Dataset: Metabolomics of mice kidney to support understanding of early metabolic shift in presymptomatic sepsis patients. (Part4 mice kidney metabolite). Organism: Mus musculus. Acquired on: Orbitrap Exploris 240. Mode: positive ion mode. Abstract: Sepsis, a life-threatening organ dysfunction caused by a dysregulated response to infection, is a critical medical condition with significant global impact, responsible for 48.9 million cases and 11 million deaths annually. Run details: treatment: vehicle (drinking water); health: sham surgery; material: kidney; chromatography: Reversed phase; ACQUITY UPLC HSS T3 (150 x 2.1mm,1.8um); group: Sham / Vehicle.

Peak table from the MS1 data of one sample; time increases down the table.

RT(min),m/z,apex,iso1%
6.46,550.333,3.0e5,-
6.46,657.627,2.7e5,-
6.46,609.333,2.2e5,-
6.47,733.902,9.0e5,76
6.47,596.835,8.2e5,44
6.47,583.377,6.9e5,76
6.47,596.584,6.4e5,-
6.47,676.305,3.7e5,-
6.47,653.348,3.1e5,-
6.47,796.780,2.8e5,-
6.47,316.223,2.2e5,-
6.47,156.102,2.2e5,-
6.47,334.140,2.1e5,-
6.47,726.377,2.0e5,-
6.47,744.894,1.9e5,-
6.49,249.127,8.5e5,-
6.49,450.761,8.0e5,50
6.49,573.817,7.5e5,49
6.49,371.228,7.5e5,-
6.49,818.789,6.8e5,126
6.49,86.096,6.0e5,-
6.49,850.432,4.8e5,86
6.49,477.271,4.7e5,-
6.49,676.682,4.4e5,-
6.49,595.664,4.3e5,116
6.49,389.588,4.0e5,-
6.49,474.293,2.5e5,-
6.49,726.627,1.8e5,-
6.49,528.291,1.8e5,-
6.49,419.246,1.7e5,-
6.50,298.116,7.9e5,-
6.50,117.070,7.7e5,-
6.50,205.083,6.2e5,-
6.50,430.262,6.1e5,-
6.50,259.108,5.0e5,-
6.50,267.168,4.7e5,-
6.50,624.652,4.2e5,97
6.50,778.050,3.7e5,157
6.50,841.424,3.6e5,127
6.50,649.869,3.4e5,-
6.50,769.153,3.3e5,-
6.50,625.844,3.1e5,-
6.50,768.906,2.1e5,-
6.50,768.652,1.7e5,-
6.51,420.006,9.2e5,46
6.51,627.839,9.0e5,61
6.51,420.256,8.8e5,-
6.51,430.244,6.8e5,-
6.51,478.317,6.4e5,-
6.51,393.693,3.9e5,-
6.51,781.486,3.1e5,75
6.51,503.278,3.1e5,-
6.51,752.438,3.0e5,84
6.51,765.895,2.5e5,97
6.51,748.385,2.1e5,-
6.51,680.821,1.9e5,57
6.51,766.144,1.7e5,79
6.52,616.331,1.2e6,35
6.52,808.670,5.4e5,-
6.52,414.249,4.8e5,25
6.52,808.420,4.8e5,-
6.52,683.854,4.7e5,89
6.52,790.911,4.6e5,-
6.52,790.661,4.2e5,-
6.52,646.937,3.3e5,-
6.52,660.357,3.0e5,85
6.52,790.411,2.9e5,-
6.52,492.818,2.9e5,-
6.52,632.932,2.8e5,-
6.52,647.138,2.8e5,-
6.52,823.453,2.7e5,-
6.52,808.172,2.3e5,-
6.52,632.731,2.3e5,-
6.52,800.116,1.9e5,-
6.52,836.925,1.7e5,-
6.53,787.955,1.6e6,89
6.53,287.137,1.2e6,-
6.53,665.337,8.7e5,81
6.53,387.260,6.6e5,-
6.53,603.000,6.4e5,100
6.53,446.260,6.3e5,-
6.53,636.358,4.5e5,85
6.53,782.720,4.4e5,134
6.53,166.086,4.2e5,-
6.53,316.212,3.7e5,-
6.53,288.192,3.5e5,-
6.53,526.961,3.3e5,-
6.53,837.178,3.3e5,-
6.53,837.427,3.1e5,-
6.53,798.946,3.0e5,-
6.53,617.847,2.3e5,104
6.53,669.943,2.3e5,-
6.53,824.128,2.2e5,-
6.53,409.242,2.1e5,-
6.53,185.128,1.8e5,-
6.53,745.926,1.8e5,-
6.53,564.288,1.7e5,-
6.53,670.142,1.7e5,-
6.54,174.149,6.8e5,-
6.54,535.939,6.4e5,82
